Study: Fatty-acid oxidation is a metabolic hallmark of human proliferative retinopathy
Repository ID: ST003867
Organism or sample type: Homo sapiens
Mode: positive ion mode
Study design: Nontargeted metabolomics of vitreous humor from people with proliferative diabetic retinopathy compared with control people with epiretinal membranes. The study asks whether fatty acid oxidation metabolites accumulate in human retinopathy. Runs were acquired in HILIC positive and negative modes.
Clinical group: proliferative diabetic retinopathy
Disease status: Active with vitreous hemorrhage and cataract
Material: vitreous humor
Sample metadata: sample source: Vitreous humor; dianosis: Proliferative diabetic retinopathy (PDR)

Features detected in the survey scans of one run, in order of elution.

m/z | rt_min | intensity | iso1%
110.060 | 1.44 | 9.4e5 | 5
300.960 | 1.44 | 2.0e5 | -
177.039 | 1.44 | 1.7e5 | -
194.066 | 1.44 | 1.2e5 | -
274.023 | 1.45 | 2.9e5 | -
173.081 | 1.48 | 1.1e5 | -
85.076 | 1.49 | 3.2e5 | -
214.095 | 1.49 | 1.1e5 | -
123.079 | 1.50 | 2.7e5 | -
349.093 | 1.51 | 3.6e5 | 15
344.137 | 1.51 | 3.2e5 | 11
111.117 | 1.51 | 1.8e5 | -
371.075 | 1.51 | 1.7e5 | 11
309.100 | 1.51 | 2.7e5 | 14
214.085 | 1.53 | 1.3e5 | -
217.107 | 1.55 | 8.0e5 | -
794.724 | 1.58 | 3.3e5 | 50
792.708 | 1.58 | 2.4e5 | 58
796.740 | 1.58 | 2.1e5 | 53
766.692 | 1.58 | 2.1e5 | 54
768.708 | 1.58 | 1.7e5 | 48
782.724 | 1.58 | 1.7e5 | 64
754.693 | 1.58 | 1.2e5 | 44
307.097 | 1.58 | 1.2e5 | -
740.677 | 1.58 | 1.1e5 | 53
780.708 | 1.58 | 2.1e5 | 56
684.614 | 1.58 | 1.5e5 | 47
674.557 | 1.58 | 1.5e5 | 41
772.274 | 1.58 | 1.3e5 | 65
85.076 | 1.59 | 2.8e5 | -
82.053 | 1.59 | 2.6e5 | -
646.525 | 1.59 | 2.3e5 | 33
656.583 | 1.60 | 2.2e5 | 48
628.551 | 1.60 | 1.9e5 | 47
698.255 | 1.60 | 1.6e5 | 72
600.520 | 1.60 | 1.4e5 | 47
367.336 | 1.61 | 2.6e5 | 36
758.222 | 1.61 | 2.6e5 | -
624.236 | 1.61 | 2.3e5 | 47
759.222 | 1.61 | 2.0e5 | 61
551.503 | 1.61 | 1.3e5 | 36
301.118 | 1.61 | 1.3e5 | -
684.203 | 1.62 | 6.3e5 | 59
515.413 | 1.62 | 5.3e5 | 37
776.232 | 1.62 | 4.5e5 | 63
544.457 | 1.62 | 3.6e5 | 35
532.440 | 1.62 | 3.4e5 | 32
572.488 | 1.62 | 1.3e5 | 38
144.065 | 1.62 | 1.1e5 | -
341.305 | 1.62 | 1.1e5 | -
204.087 | 1.63 | 5.5e5 | 10
73.715 | 1.63 | 3.9e5 | -
564.429 | 1.63 | 3.8e5 | 31
186.076 | 1.63 | 3.7e5 | -
680.480 | 1.63 | 3.1e5 | 51
244.079 | 1.63 | 2.3e5 | -
510.437 | 1.63 | 1.7e5 | -
496.421 | 1.63 | 1.4e5 | -
714.588 | 1.63 | 1.3e5 | -
607.391 | 1.63 | 1.3e5 | 58
705.501 | 1.63 | 1.2e5 | -
523.472 | 1.63 | 1.2e5 | 34
700.572 | 1.63 | 1.1e5 | 43
702.213 | 1.64 | 6.5e5 | 58
516.426 | 1.64 | 5.5e5 | 29
708.511 | 1.64 | 3.1e5 | 52
540.158 | 1.64 | 1.9e5 | 30
73.715 | 1.64 | 1.6e5 | -
482.405 | 1.64 | 1.3e5 | -
638.336 | 1.65 | 4.7e5 | 35
666.368 | 1.65 | 1.4e5 | 37
628.195 | 1.65 | 7.9e5 | 46
427.378 | 1.65 | 5.8e5 | 28
85.076 | 1.65 | 4.0e5 | -
488.394 | 1.65 | 3.3e5 | 33
519.139 | 1.65 | 2.5e5 | 47
123.080 | 1.65 | 2.5e5 | -
462.146 | 1.65 | 1.8e5 | -
419.315 | 1.66 | 1.0e6 | 27
447.347 | 1.66 | 9.5e5 | 33
355.070 | 1.66 | 4.0e5 | -
433.331 | 1.66 | 3.0e5 | 26
659.287 | 1.66 | 2.0e5 | -
554.176 | 1.67 | 4.9e5 | 32
682.363 | 1.67 | 4.8e5 | 38
373.098 | 1.67 | 3.9e5 | 17
72.702 | 1.67 | 2.2e5 | -
70.810 | 1.67 | 2.1e5 | -
413.266 | 1.67 | 1.7e5 | -
429.089 | 1.67 | 1.4e5 | -
445.120 | 1.68 | 1.0e6 | 23
223.063 | 1.68 | 9.8e5 | -
129.054 | 1.68 | 5.4e5 | -
70.810 | 1.68 | 5.2e5 | -
372.100 | 1.68 | 5.1e5 | -
71.086 | 1.68 | 3.6e5 | -
463.130 | 1.68 | 2.2e5 | -
147.065 | 1.68 | 2.0e5 | -
409.183 | 1.68 | 2.0e5 | -
113.132 | 1.68 | 1.9e5 | -
399.347 | 1.68 | 1.8e5 | -
431.179 | 1.68 | 1.8e5 | -
436.342 | 1.68 | 1.5e5 | -
224.063 | 1.68 | 1.4e5 | -
357.300 | 1.68 | 1.3e5 | -
299.062 | 1.68 | 1.2e5 | -
377.229 | 1.69 | 8.2e5 | 19
531.274 | 1.69 | 6.6e5 | 31
297.082 | 1.69 | 4.9e5 | -
149.045 | 1.69 | 3.9e5 | -
343.284 | 1.69 | 2.6e5 | -
190.071 | 1.69 | 2.6e5 | -
377.268 | 1.69 | 2.5e5 | -
473.318 | 1.69 | 2.4e5 | -
474.379 | 1.69 | 2.3e5 | 24
99.117 | 1.69 | 1.9e5 | -
167.055 | 1.69 | 1.5e5 | -
298.082 | 1.69 | 1.5e5 | -
429.372 | 1.69 | 1.4e5 | -
489.313 | 1.69 | 1.3e5 | -
85.101 | 1.69 | 1.3e5 | -
337.235 | 1.70 | 3.0e5 | -
157.122 | 1.70 | 2.8e5 | -
360.311 | 1.70 | 2.7e5 | -
247.133 | 1.70 | 2.3e5 | -
409.201 | 1.70 | 1.7e5 | -
459.266 | 1.70 | 1.1e5 | -
465.430 | 1.70 | 1.1e5 | -
139.112 | 1.71 | 1.6e6 | 9
420.332 | 1.71 | 1.2e6 | 25
203.128 | 1.71 | 5.3e5 | -
313.274 | 1.71 | 4.9e5 | 24
403.232 | 1.71 | 4.7e5 | 19
329.159 | 1.71 | 2.3e5 | -
403.305 | 1.71 | 1.9e5 | -
395.388 | 1.71 | 1.8e5 | -
353.209 | 1.71 | 1.5e5 | -
502.410 | 1.71 | 1.3e5 | -
481.425 | 1.71 | 1.3e5 | -
361.222 | 1.72 | 2.1e5 | -
423.383 | 1.72 | 1.6e5 | -
409.367 | 1.72 | 1.5e5 | -
389.268 | 1.72 | 1.4e5 | -
285.242 | 1.72 | 4.8e5 | -
788.287 | 1.72 | 4.1e5 | 47
462.209 | 1.72 | 3.5e5 | 25
233.190 | 1.72 | 1.9e5 | -
325.310 | 1.72 | 1.6e5 | -
337.310 | 1.72 | 1.5e5 | -
453.357 | 1.72 | 1.4e5 | -
467.373 | 1.72 | 1.2e5 | -
393.336 | 1.72 | 1.2e5 | -
327.289 | 1.72 | 1.2e5 | -
395.206 | 1.73 | 1.6e6 | 21
251.047 | 1.73 | 1.1e6 | 13
556.275 | 1.73 | 1.1e6 | 26
190.050 | 1.73 | 1.1e6 | 8
585.270 | 1.73 | 9.7e5 | 32
467.227 | 1.73 | 9.5e5 | 20
489.212 | 1.73 | 9.2e5 | 31
223.096 | 1.73 | 8.8e5 | 14
584.263 | 1.73 | 6.3e5 | -
299.139 | 1.73 | 6.2e5 | 18
287.222 | 1.73 | 6.0e5 | 20
668.255 | 1.73 | 5.9e5 | 34
304.248 | 1.73 | 5.7e5 | -
313.143 | 1.73 | 3.6e5 | -
293.175 | 1.73 | 2.4e5 | -
505.183 | 1.73 | 2.3e5 | -
321.240 | 1.73 | 2.3e5 | -
121.028 | 1.73 | 2.2e5 | -
236.114 | 1.73 | 1.7e5 | -
323.294 | 1.73 | 1.7e5 | -
425.326 | 1.73 | 1.5e5 | -
604.405 | 1.73 | 1.4e5 | -
369.300 | 1.73 | 1.2e5 | -
171.138 | 1.74 | 1.1e6 | -
123.080 | 1.74 | 1.0e6 | -
299.258 | 1.74 | 9.4e5 | 22
281.247 | 1.74 | 7.4e5 | 24
343.154 | 1.74 | 6.4e5 | 21
283.263 | 1.74 | 4.9e5 | -
353.341 | 1.74 | 3.5e5 | -
475.297 | 1.74 | 3.4e5 | -
289.237 | 1.74 | 3.1e5 | -
263.237 | 1.74 | 2.9e5 | -
381.336 | 1.74 | 2.6e5 | -
91.054 | 1.74 | 2.6e5 | -
546.233 | 1.74 | 2.5e5 | -
397.331 | 1.74 | 2.4e5 | -
512.285 | 1.74 | 2.2e5 | -
337.143 | 1.74 | 2.0e5 | -
295.263 | 1.74 | 2.0e5 | -
511.194 | 1.74 | 1.9e5 | -
379.320 | 1.74 | 1.9e5 | -
439.378 | 1.74 | 1.8e5 | -
317.115 | 1.74 | 1.7e5 | -
441.321 | 1.74 | 1.6e5 | -
253.253 | 1.74 | 1.5e5 | -
369.125 | 1.74 | 1.3e5 | -
